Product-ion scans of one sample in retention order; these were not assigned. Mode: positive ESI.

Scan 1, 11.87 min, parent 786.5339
MZ = [786.5291,784.5861,664.4586,663.4552,608.3965,607.3904,552.3295,551.3299,496.2680,495.2669,185.0764,184.0735,127.0860,126.0836,125.0829,124.9994,124.0871,123.0925]
intensity = [0.010,0.088,0.022,0.054,0.023,0.069,0.026,0.059,0.016,0.037,0.058,1.000,0.012,0.020,0.155,0.016,0.383,0.051]

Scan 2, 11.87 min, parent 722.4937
MZ = [703.4494,686.4392,685.4368,685.3348,685.2751,665.4599,664.4606,663.4553,609.4003,608.3970,607.3928,578.5204,553.3223,552.3315,551.3292,496.2732,495.2678,439.2054]
intensity = [0.015,0.303,1.000,0.023,0.013,0.011,0.045,0.094,0.012,0.059,0.153,0.039,0.011,0.058,0.151,0.040,0.128,0.029]

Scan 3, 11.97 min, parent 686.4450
MZ = [686.4482,684.4470,670.7864,615.4998]
intensity = [1.000,0.052,0.055,0.061]

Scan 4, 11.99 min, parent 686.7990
MZ = [686.7988,670.7841,616.5050,615.4964,467.3112]
intensity = [1.000,0.037,0.099,0.185,0.049]

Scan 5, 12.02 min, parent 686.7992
MZ = [686.7996,617.5042,616.4967,615.5009]
intensity = [1.000,0.043,0.140,0.170]

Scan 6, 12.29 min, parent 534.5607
MZ = [534.5622,532.5065,531.3885,321.3405,310.3071,282.2784]
intensity = [1.000,0.077,0.021,0.020,0.098,0.095]

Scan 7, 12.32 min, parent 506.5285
MZ = [506.5295,504.5226,503.2874,457.2903,282.2785,254.2478]
intensity = [1.000,0.045,0.082,0.053,0.039,0.089]

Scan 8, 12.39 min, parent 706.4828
MZ = [706.4817,438.7843]
intensity = [1.000,0.042]

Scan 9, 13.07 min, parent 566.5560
MZ = [566.5537,563.3772,328.3438,327.3366,312.3240,311.3134,310.3105,309.3263,300.3085,299.3060,298.2721,284.2805,283.2841,282.2801,281.2950,280.2636,262.2565,250.2600]
intensity = [0.140,0.020,0.058,0.280,0.112,0.218,1.000,0.159,0.091,0.257,0.290,0.027,0.222,0.979,0.148,0.198,0.021,0.019]

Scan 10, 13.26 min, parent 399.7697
MZ = [358.2303,357.2314,340.2250,339.2213,337.2050,332.2175,331.2154,321.2107,313.2065,226.9393,184.0752,163.0157,133.9725,124.9999,117.9600,116.9714,115.9625,86.0984]
intensity = [0.101,0.410,0.265,1.000,0.214,0.082,0.335,0.140,0.094,0.073,0.154,0.189,0.226,0.179,0.089,0.121,0.227,0.116]

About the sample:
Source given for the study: food metagenome
Instrument: maXis
Preparation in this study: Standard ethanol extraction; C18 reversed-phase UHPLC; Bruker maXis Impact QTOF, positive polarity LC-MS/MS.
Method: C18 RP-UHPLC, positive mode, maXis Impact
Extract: ethanol
Title: GFOP - Food - Plate11 grain nut
Tags: Global FoodOmics, GFOP, food, grain, nut, metabolome
